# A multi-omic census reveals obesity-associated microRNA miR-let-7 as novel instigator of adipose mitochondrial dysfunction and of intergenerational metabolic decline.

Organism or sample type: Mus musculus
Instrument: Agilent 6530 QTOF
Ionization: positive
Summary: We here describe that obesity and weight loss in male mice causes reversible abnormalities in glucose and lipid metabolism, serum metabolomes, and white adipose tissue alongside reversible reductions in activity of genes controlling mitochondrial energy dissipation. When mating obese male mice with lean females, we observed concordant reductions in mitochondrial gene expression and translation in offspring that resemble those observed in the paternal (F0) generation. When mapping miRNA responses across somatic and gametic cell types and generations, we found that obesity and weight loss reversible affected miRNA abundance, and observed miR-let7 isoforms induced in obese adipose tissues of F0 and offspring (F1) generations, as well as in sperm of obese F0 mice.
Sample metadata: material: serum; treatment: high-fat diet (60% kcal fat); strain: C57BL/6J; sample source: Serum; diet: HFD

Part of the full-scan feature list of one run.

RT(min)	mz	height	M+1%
1.50	230.159	1.3e3	-
1.50	327.057	9.2e2	-
1.50	131.145	7.7e2	-
1.50	319.068	3.4e3	18
1.50	348.987	2.2e3	-
1.50	631.125	2.1e3	-
1.50	281.075	2.0e3	-
1.50	199.069	1.9e3	-
1.50	313.013	1.6e3	-
1.50	463.111	1.2e3	-
1.50	190.081	1.2e3	-
1.50	231.051	1.1e3	-
1.50	343.045	8.6e2	-
1.50	427.093	8.4e2	-
1.50	219.948	8.3e2	-
1.50	220.065	7.0e2	-
1.51	229.975	3.8e3	-
1.51	306.154	3.1e3	-
1.51	110.037	2.7e3	-
1.51	260.973	2.6e3	-
1.51	303.058	2.2e3	-
1.51	283.089	1.9e3	-
1.51	271.002	1.8e3	-
1.51	197.003	1.5e3	-
1.51	91.019	1.4e3	-
1.51	325.040	1.3e3	-
1.51	272.000	9.1e2	-
1.51	133.515	9.0e2	-
1.51	144.032	7.9e2	-
1.51	354.073	7.6e2	-
1.51	350.989	7.4e2	-
1.51	360.020	7.1e2	-
1.51	301.064	7.0e2	-
1.52	240.098	2.5e3	-
1.52	375.995	1.1e3	-
1.52	192.069	1.5e3	-
1.52	80.948	7.8e2	-
1.52	157.010	7.2e2	-
1.52	176.101	6.9e2	-
1.53	348.068	1.2e3	-
1.53	204.054	7.0e2	-
1.53	162.075	3.0e3	-
1.53	201.083	9.7e2	-
1.53	242.155	7.4e2	-
1.54	169.046	1.9e3	-
1.54	154.968	8.2e2	-
1.54	315.129	7.5e2	-
1.54	178.122	1.2e3	-
1.54	265.020	1.1e3	-
1.55	213.124	1.5e3	-
1.55	202.029	1.4e3	-
1.55	224.127	1.0e3	-
1.55	344.134	9.9e2	-
1.55	113.965	7.5e2	-
1.55	219.023	7.5e2	-
1.55	206.047	2.1e3	-
1.55	144.062	1.8e3	-
1.55	127.038	9.4e2	-
1.55	179.989	9.3e2	-
1.55	161.000	7.8e2	-
1.56	131.930	1.9e3	-
1.56	167.012	1.0e3	-
1.56	194.115	8.4e2	-
1.56	441.293	8.1e2	-
1.56	252.009	7.5e2	-
1.57	198.095	9.2e2	-
1.57	233.980	7.7e2	-
1.57	388.108	3.8e3	43
1.57	202.032	1.5e3	-
1.57	130.525	1.1e3	-
1.57	184.985	6.9e2	-
1.58	775.211	1.5e3	-
1.58	134.079	1.2e3	-
1.58	123.057	8.1e2	-
1.58	136.049	2.5e3	-
1.58	243.085	1.3e3	-
1.58	155.046	1.3e3	-
1.58	402.123	1.2e3	-
1.58	90.506	7.2e2	-
1.59	306.155	2.2e3	-
1.59	325.017	2.2e3	-
1.59	133.053	2.0e3	-
1.59	379.082	1.7e3	-
1.59	387.014	1.1e3	-
1.59	389.108	1.0e3	-
1.59	350.181	8.6e2	-
1.59	146.077	8.3e2	-
1.59	331.165	4.1e3	26
1.59	511.126	2.4e3	-
1.59	162.530	2.3e3	-
1.59	661.325	1.6e3	-
1.59	402.126	1.5e3	-
1.59	329.030	1.4e3	-
1.59	115.040	1.4e3	-
1.59	359.066	1.3e3	-
1.59	116.104	1.0e3	-
1.59	543.065	8.9e2	-
1.59	380.113	7.2e2	-
1.59	365.021	7.1e2	-
1.60	208.155	3.4e3	-
1.60	283.032	2.5e3	-
1.60	345.002	2.0e3	-
1.60	127.038	1.8e3	-
1.60	533.111	1.7e3	-
1.60	289.041	1.5e3	-
1.60	513.107	1.5e3	-
1.60	230.158	1.4e3	-
1.60	97.027	1.2e3	-
1.60	161.003	8.8e2	-
1.60	334.978	1.6e3	-
1.60	144.065	1.5e3	-
1.60	180.099	1.5e3	-
1.60	188.040	8.6e2	-
1.60	110.016	8.5e2	-
1.61	105.054	3.1e3	-
1.61	139.963	8.4e2	-
1.61	326.122	1.8e3	-
1.61	172.059	1.4e3	-
1.61	85.028	1.0e3	-
1.61	219.038	9.7e2	-
1.61	234.032	8.4e2	-
1.62	366.116	1.8e3	-
1.62	200.002	1.2e3	-
1.62	198.100	9.1e2	-
1.62	113.964	8.9e2	-
1.62	225.089	8.7e2	-
1.62	185.038	7.7e2	-
1.62	315.131	7.7e2	-
1.62	219.139	7.2e2	-
1.63	694.141	1.3e3	54
1.63	260.078	7.0e2	-
1.63	238.094	2.0e3	-
1.63	314.130	1.7e3	-
1.63	130.527	1.0e3	-
1.63	282.151	7.0e2	-
1.64	383.095	1.2e3	-
1.64	378.136	7.5e2	-
1.64	128.068	7.2e2	-
1.64	126.015	1.6e3	-
1.64	224.129	1.3e3	-
1.64	340.305	1.2e3	-
1.64	174.957	1.2e3	-
1.64	214.077	9.7e2	-
1.65	304.136	2.3e3	-
1.65	924.014	2.1e3	-
1.65	322.129	1.7e3	-
1.65	456.233	1.1e3	-
1.65	101.077	7.4e2	-
1.65	361.137	4.0e3	28
1.65	144.062	1.6e3	-
1.65	195.995	8.3e2	-
1.65	154.973	7.8e2	-
1.66	116.975	1.0e3	-
1.66	245.158	9.3e2	-
1.66	172.073	7.2e2	-
1.66	716.121	1.0e3	-
1.67	192.122	1.9e3	-
1.68	282.007	3.0e3	23
1.68	417.072	2.7e3	23
1.68	266.034	1.5e3	-
1.68	156.070	1.3e3	-
1.68	439.056	9.9e2	-
1.68	377.107	9.0e2	-
1.68	260.193	8.0e2	-
1.68	163.059	7.9e2	-
1.68	77.039	4.2e3	-
1.68	95.049	3.9e3	-
1.68	598.146	3.7e3	-
1.68	278.124	3.7e3	17
1.68	453.050	3.3e3	32
1.68	582.175	3.0e3	37
1.68	568.186	2.9e3	29
1.68	363.155	2.5e3	37
1.68	147.109	2.5e3	-
1.68	749.258	2.4e3	35
1.68	233.113	2.2e3	-
1.68	385.134	1.9e3	-
1.68	120.059	1.8e3	-
1.68	401.103	1.5e3	-
1.68	109.067	1.4e3	-
1.68	107.086	9.5e2	-
1.68	134.081	9.1e2	-
1.68	257.076	8.3e2	-
1.68	590.165	8.0e2	-
1.69	226.045	3.1e3	-
1.69	258.109	1.9e3	-
1.69	148.051	1.4e3	-
1.69	620.126	1.2e3	-
1.69	515.052	1.1e3	34
1.69	366.112	7.9e2	-
1.69	384.125	7.4e2	-
1.69	429.096	6.9e2	-
1.69	112.050	2.1e3	-
1.69	597.138	8.5e2	-
1.69	273.976	8.3e2	-
1.69	105.046	7.9e2	-
1.69	483.108	6.9e2	-
1.70	280.091	3.7e3	-
1.70	271.978	2.0e3	-
1.70	296.064	1.2e3	-
1.70	230.158	1.0e3	-
1.71	307.084	1.2e3	-
1.71	154.968	1.0e3	-
1.71	232.132	7.4e2	-
1.71	284.111	7.1e2	-
1.71	263.081	1.4e3	-
1.71	365.172	1.2e3	-
1.71	98.982	1.2e3	-
1.71	110.009	1.2e3	-
1.71	262.129	1.2e3	-
1.71	348.160	7.9e2	-
1.72	353.134	1.7e3	-
1.73	130.049	2.4e3	-
1.73	179.991	1.7e3	-
1.73	119.086	1.4e3	-
1.73	191.052	8.7e2	-
1.73	280.994	8.3e2	-
1.73	205.043	8.0e2	-
1.73	188.127	7.9e2	-
1.74	125.986	4.2e3	-
1.74	228.084	2.5e3	-
1.74	133.927	8.9e2	-
1.74	305.101	8.3e2	-
1.74	223.988	1.0e3	-
1.74	146.072	7.7e2	-
1.75	131.929	1.7e3	-
1.75	208.062	1.1e3	-
1.75	103.039	1.1e3	-
1.75	122.964	1.0e3	-
1.75	146.075	8.9e2	-
1.75	265.023	7.9e2	-
1.75	158.962	3.4e3	15
1.75	194.117	2.6e3	-
1.75	98.985	1.7e3	-
1.75	224.127	1.3e3	-
1.75	116.975	1.3e3	-
1.75	113.966	7.7e2	-
1.75	130.966	7.1e2	-
1.75	154.054	7.1e2	-
1.76	102.013	2.6e3	-
1.76	130.007	2.4e3	-
1.76	135.003	2.3e3	-
1.76	81.521	2.1e3	-
1.76	154.971	8.7e2	-
1.76	130.084	7.8e2	-
1.76	89.507	2.7e3	-
1.76	167.013	1.5e3	-
1.76	159.022	1.4e3	-
1.76	110.010	9.2e2	-
1.76	96.960	7.9e2	-
1.76	945.000	7.3e2	-
1.76	371.607	7.0e2	-
1.77	221.092	1.8e3	-
1.77	188.094	1.8e3	-
1.77	97.969	1.7e3	-
1.77	61.008	1.5e3	-
1.77	84.960	1.2e3	-
1.77	144.034	9.3e2	-
1.77	263.076	1.9e3	-
1.78	419.314	8.4e2	-
1.78	233.022	8.1e2	-
1.78	944.987	7.4e2	-
1.79	184.983	1.1e3	-
1.79	232.023	7.4e2	-
1.79	204.062	9.8e2	-
1.79	223.991	9.4e2	-
1.80	326.030	1.8e3	-
1.80	427.160	1.6e3	-
1.80	69.070	1.3e3	-
1.80	87.176	1.0e3	-
1.80	302.044	9.0e2	-
1.80	290.980	8.2e2	-
1.80	415.083	8.0e2	-
1.80	161.002	6.9e2	-
1.80	154.083	4.2e3	-
1.80	304.047	2.8e3	31
1.80	353.090	2.2e3	-
1.80	174.123	2.1e3	-
1.80	119.035	1.9e3	-
1.80	303.010	1.9e3	-
1.80	435.141	1.8e3	-
1.80	419.168	1.7e3	-
1.80	215.983	1.3e3	-
1.80	405.180	1.2e3	-
1.80	142.947	9.4e2	-
1.80	428.080	8.6e2	-
1.80	243.982	8.4e2	-
1.80	276.005	7.8e2	-
1.80	434.135	7.6e2	-
1.81	288.075	3.2e3	-
1.81	392.113	2.5e3	-
1.81	176.068	2.2e3	-
1.81	221.994	1.1e3	-
1.81	115.075	1.1e3	-
1.81	142.943	1.0e3	-
1.81	171.064	9.2e2	-
1.81	406.097	8.9e2	-
1.81	272.103	8.4e2	-
1.81	131.072	8.1e2	-
1.81	217.976	7.6e2	-
1.81	418.249	7.3e2	-
1.81	289.973	2.5e3	-
1.81	198.007	2.2e3	-
1.81	393.035	1.9e3	27
1.81	414.096	1.7e3	-
1.81	296.990	1.3e3	-
1.81	111.017	1.1e3	-
1.81	523.205	8.2e2	-
1.81	55.018	7.2e2	-
1.82	141.015	3.4e3	-
1.82	379.045	3.1e3	22
1.82	353.019	1.6e3	38
1.82	73.029	1.5e3	-
1.82	178.974	1.3e3	-
1.82	441.079	1.2e3	-
1.82	331.001	1.1e3	-
1.82	257.006	9.2e2	-
1.82	419.312	8.9e2	-
1.82	401.024	7.8e2	-
1.82	255.003	3.2e3	-
1.82	259.028	2.1e3	-
1.82	182.029	1.6e3	-
1.82	211.983	1.2e3	-
1.82	212.982	1.1e3	-
1.82	111.014	8.4e2	-
1.83	280.030	8.2e2	-
1.83	337.047	8.2e2	-
1.83	230.981	7.6e2	-
1.84	175.115	1.3e3	-
1.84	128.070	9.1e2	-
1.84	109.077	7.7e2	-
1.84	694.141	7.5e2	58
1.84	230.024	2.4e3	-
1.84	90.504	1.2e3	-
1.84	144.065	1.1e3	-
1.85	156.981	2.0e3	-
1.85	133.926	9.3e2	-
1.85	456.236	9.2e2	-
1.85	129.065	3.0e3	-
1.85	245.161	2.8e3	-
1.85	262.128	1.3e3	-
1.85	292.115	1.1e3	-
1.85	262.035	9.0e2	-
1.86	188.998	2.2e3	-
1.86	263.079	1.8e3	-
1.86	202.087	7.6e2	-
1.86	361.136	2.5e3	24
1.86	230.155	1.1e3	-
1.86	167.013	7.9e2	-
1.86	179.992	7.2e2	-
1.86	146.075	7.1e2	-
1.87	316.136	4.0e3	-
1.87	154.048	2.7e3	-
1.87	126.019	1.1e3	-
1.87	61.038	8.2e2	-
1.87	123.050	7.8e2	-
1.87	86.060	7.5e2	-
1.87	116.977	7.0e2	-
1.87	90.055	2.4e3	-
1.87	89.507	2.4e3	-
1.87	122.963	9.2e2	-
1.87	135.002	7.6e2	-
1.88	210.112	8.8e2	-
1.88	221.021	8.7e2	-
1.89	261.028	1.2e3	-
1.89	188.049	1.0e3	-
1.89	203.975	8.9e2	-
1.89	365.072	7.6e2	-
1.89	290.086	4.1e3	-
1.89	307.085	9.4e2	-
1.89	289.026	7.1e2	-
1.90	234.061	1.6e3	-
1.90	164.990	1.0e3	-
1.90	69.033	9.7e2	-
1.90	339.033	7.9e2	-
1.90	247.048	4.0e3	-
1.90	351.089	3.1e3	-
1.90	263.075	1.4e3	-
1.90	263.021	1.4e3	-
1.90	285.005	1.3e3	-
1.90	130.049	1.2e3	-
1.90	216.045	1.2e3	-
1.90	174.955	1.1e3	-
1.90	164.994	1.0e3	-
1.90	142.954	9.2e2	-
1.90	359.088	9.2e2	-
1.90	72.938	9.1e2	-
1.90	147.025	8.6e2	-
1.90	139.965	8.0e2	-
1.90	413.124	7.3e2	-
1.91	145.049	3.2e3	-
1.91	241.025	3.2e3	-
1.91	262.017	2.8e3	-
1.91	105.054	2.3e3	-
1.91	189.010	2.2e3	-
1.91	144.062	1.2e3	-
1.91	204.981	1.0e3	-
1.91	186.072	7.7e2	-
1.91	172.957	3.2e3	-
1.91	113.964	2.3e3	-
